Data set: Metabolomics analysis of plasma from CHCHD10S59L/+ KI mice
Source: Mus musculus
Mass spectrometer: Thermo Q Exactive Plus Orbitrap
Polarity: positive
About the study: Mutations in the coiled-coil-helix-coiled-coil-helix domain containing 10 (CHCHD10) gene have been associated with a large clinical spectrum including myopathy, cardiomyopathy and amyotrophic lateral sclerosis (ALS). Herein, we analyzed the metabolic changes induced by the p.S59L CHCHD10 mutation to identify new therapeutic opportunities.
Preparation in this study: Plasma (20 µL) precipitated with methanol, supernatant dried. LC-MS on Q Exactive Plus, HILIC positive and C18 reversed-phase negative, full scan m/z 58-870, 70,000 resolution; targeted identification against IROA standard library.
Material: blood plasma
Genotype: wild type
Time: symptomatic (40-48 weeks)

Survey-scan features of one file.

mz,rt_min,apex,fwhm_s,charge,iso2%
492.344,1.65,5.1e5,7,-,-
436.283,1.65,5.0e5,9,-,-
358.271,1.65,3.7e5,7,-,-
625.126,1.65,3.5e5,6,-,-
374.302,1.65,3.1e5,5,-,-
772.617,1.65,3.0e5,2,-,-
476.349,1.65,2.9e5,7,-,-
386.302,1.65,2.2e6,4,1,-
340.213,1.65,8.8e5,7,-,-
402.297,1.65,8.5e5,3,-,-
199.108,1.65,4.9e5,5,-,-
761.553,1.65,4.7e5,7,2,-
374.199,1.65,4.3e5,7,-,-
233.186,1.65,3.3e5,3,-,-
644.807,1.65,2.9e5,6,-,-
156.139,1.66,1.1e6,5,-,-
240.160,1.66,5.8e5,3,-,-
166.123,1.66,5.1e5,6,-,-
333.149,1.66,4.2e5,5,-,-
605.778,1.66,3.9e5,4,-,-
261.186,1.66,3.8e5,7,-,-
510.355,1.66,3.8e5,7,-,-
506.397,1.66,2.9e5,8,-,-
152.107,1.66,1.4e6,6,-,-
138.128,1.66,1.0e6,5,-,-
125.016,1.66,5.9e5,9,-,-
399.298,1.66,3.6e5,2,-,-
200.140,1.66,3.2e5,6,-,-
532.376,1.66,3.2e5,4,-,-
486.297,1.66,2.9e5,4,-,-
233.165,1.66,2.9e5,6,-,-
335.197,1.67,2.0e6,4,1,-
464.350,1.67,1.7e6,6,1,-
227.212,1.67,1.5e6,6,1,-
321.218,1.67,1.5e6,10,-,-
305.223,1.67,1.4e6,6,-,-
468.381,1.67,1.3e6,7,1,-
289.181,1.67,1.2e6,6,-,-
270.218,1.67,1.0e6,6,1,-
311.198,1.67,8.5e5,5,-,-
455.369,1.67,7.0e5,6,-,-
237.160,1.67,6.0e5,5,-,-
255.171,1.67,5.8e5,9,-,-
367.271,1.67,5.5e5,5,-,-
484.376,1.67,4.9e5,4,-,-
210.186,1.67,4.3e5,8,-,-
392.291,1.67,4.2e5,8,-,-
271.170,1.67,4.1e5,5,-,-
359.245,1.67,3.8e5,6,-,-
369.239,1.67,3.7e5,18,-,-
307.202,1.67,3.6e5,8,-,-
341.208,1.67,3.5e5,6,-,-
512.371,1.67,3.4e5,4,-,-
269.187,1.67,3.3e5,6,-,-
258.134,1.67,3.1e5,4,-,-
309.182,1.67,2.9e5,7,-,-
142.159,1.67,2.9e5,9,-,-
299.197,1.67,2.8e5,7,-,-
410.268,1.67,1.6e6,4,1,-
343.224,1.67,1.2e6,8,1,-
494.360,1.67,9.1e5,6,1,-
393.241,1.67,9.0e5,5,1,-
379.215,1.67,6.8e5,3,1,49
149.101,1.67,6.7e5,28,-,-
466.366,1.67,5.9e5,7,-,-
482.360,1.67,5.5e5,7,-,-
438.299,1.67,5.3e5,5,-,-
157.134,1.67,5.1e5,5,-,-
288.196,1.67,4.9e5,8,-,-
528.365,1.67,4.7e5,4,-,-
373.234,1.67,3.6e5,9,-,-
460.355,1.67,3.6e5,7,-,-
209.118,1.67,3.6e5,9,-,-
251.078,1.67,3.4e5,5,-,-
625.459,1.67,3.3e5,5,-,-
464.285,1.67,3.1e5,8,-,-
209.139,1.67,3.0e5,6,-,-
644.496,1.67,3.0e5,6,-,-
98.985,1.67,2.9e5,12,-,-
733.033,1.67,2.9e5,4,-,-
247.108,1.68,1.7e6,5,-,-
434.268,1.68,9.7e5,7,-,-
194.118,1.68,8.2e5,22,-,-
359.255,1.68,6.9e5,6,-,-
158.060,1.68,5.5e5,6,-,-
192.069,1.68,5.4e5,8,-,-
139.112,1.68,5.2e5,6,-,-
606.112,1.68,5.1e5,4,-,-
132.045,1.68,4.7e5,6,-,-
130.066,1.68,3.6e5,6,-,-
140.107,1.68,3.5e5,11,-,-
198.113,1.68,3.4e5,6,-,-
586.765,1.68,3.2e5,5,3,-
163.112,1.68,3.0e5,7,-,-
88.076,1.68,1.2e6,38,-,-
149.096,1.68,7.0e5,4,-,-
121.102,1.68,6.9e5,6,-,-
175.076,1.68,6.2e5,4,-,-
225.160,1.68,5.0e5,8,-,-
353.208,1.68,3.3e5,10,-,-
96.009,1.68,2.9e5,2,-,-
245.077,1.69,9.7e5,3,-,-
193.086,1.69,5.0e5,4,-,-
206.139,1.69,3.3e5,5,-,-
192.102,1.69,3.1e5,4,-,-
225.124,1.69,2.9e5,5,-,-
210.113,1.69,2.1e6,3,1,-
252.160,1.69,4.5e5,4,-,-
96.045,1.69,3.6e5,3,-,-
215.140,1.69,2.9e5,5,-,-
586.430,1.69,2.9e5,7,-,-
436.161,1.70,1.5e6,5,1,-
137.046,1.70,8.4e5,5,-,-
151.006,1.70,7.9e5,5,-,-
114.055,1.70,7.8e5,4,-,-
204.124,1.70,6.0e5,5,-,-
315.229,1.70,5.6e5,6,-,-
255.044,1.70,5.2e5,13,-,-
147.081,1.70,5.1e5,4,-,-
766.534,1.70,4.4e5,6,1,-
311.103,1.70,4.1e5,5,-,-
211.097,1.70,4.0e5,4,-,-
129.066,1.70,3.6e5,4,-,-
206.118,1.70,3.4e5,6,-,-
215.176,1.70,1.7e6,5,1,-
246.134,1.70,7.8e5,5,-,-
132.066,1.70,4.5e5,16,-,-
548.371,1.70,3.3e5,5,-,-
567.417,1.70,3.0e5,4,3,-
243.102,1.70,2.9e5,5,-,-
640.135,1.70,2.9e5,3,-,-
250.094,1.70,1.9e6,5,1,-
130.159,1.70,5.9e5,8,-,-
244.155,1.70,3.1e5,6,-,-
124.053,1.71,6.9e5,4,-,-
76.040,1.71,4.5e5,3,-,-
223.145,1.71,7.1e5,5,-,-
351.192,1.71,4.5e5,4,-,-
390.195,1.71,3.5e5,5,-,-
298.098,1.72,2.1e6,5,-,-
199.144,1.72,6.3e5,5,-,-
165.091,1.72,4.7e5,6,-,-
218.139,1.72,4.5e5,7,-,-
162.055,1.73,5.6e5,6,-,-
102.056,1.73,5.0e5,5,-,-
136.062,1.73,4.7e5,6,-,-
151.076,1.74,7.4e5,6,-,-
356.227,1.74,4.4e5,5,-,-
299.101,1.74,3.1e5,3,-,-
167.057,1.74,2.8e5,4,-,-
123.081,1.75,8.2e5,6,-,-
138.092,1.75,4.7e5,5,-,-
480.345,1.75,3.0e5,6,-,-
153.041,1.75,1.5e6,5,-,-
259.108,1.75,1.4e6,4,1,-
168.102,1.75,7.0e5,6,-,-
134.064,1.75,4.5e5,4,-,-
815.579,1.75,3.5e5,6,1,-
468.345,1.77,3.9e5,7,1,-
191.082,1.77,3.1e5,5,-,-
182.154,1.77,3.1e5,6,-,-
187.145,1.78,1.9e6,5,1,-
157.086,1.78,1.3e6,5,1,-
199.181,1.78,9.8e5,6,1,-
151.097,1.78,1.3e6,4,1,-
89.060,1.78,2.9e5,5,-,-
242.187,1.79,4.0e5,6,-,-
316.140,1.79,7.7e5,5,1,-
247.093,1.81,3.9e5,4,-,-
485.291,1.81,8.0e5,1,-,-
124.113,1.81,5.4e5,6,-,-
266.114,1.82,3.8e5,3,-,-
485.291,1.83,1.2e6,1,1,-
369.353,1.83,6.7e5,1,-,-
502.318,1.83,6.2e5,2,1,-
210.161,1.83,4.6e5,2,-,-
111.092,1.83,3.1e5,11,-,-
759.516,1.84,9.5e5,4,1,15
273.145,1.84,6.2e5,6,-,-
269.096,1.85,4.8e5,5,-,-
115.051,1.85,2.3e6,3,1,-
133.061,1.85,1.3e6,3,-,-
90.056,1.86,9.2e5,3,-,-
150.128,1.86,6.4e5,16,-,-
519.490,1.87,5.5e5,2,1,-
70.066,1.87,3.7e5,28,-,-
205.134,1.87,3.5e5,5,-,-
497.061,1.88,1.2e6,7,-,-
283.051,1.88,5.3e5,10,-,-
93.045,1.88,3.9e5,4,-,-
444.058,1.88,2.3e6,7,-,-
104.108,1.88,1.1e6,2,-,-
442.061,1.88,8.4e5,7,-,-
717.064,1.88,7.7e5,7,-,-
709.076,1.88,7.1e5,7,1,-
503.052,1.88,6.0e5,7,-,-
86.097,1.88,4.0e5,2,-,-
389.058,1.88,3.9e5,7,-,-
336.054,1.88,1.7e6,7,-,-
715.067,1.88,1.4e6,6,-,-
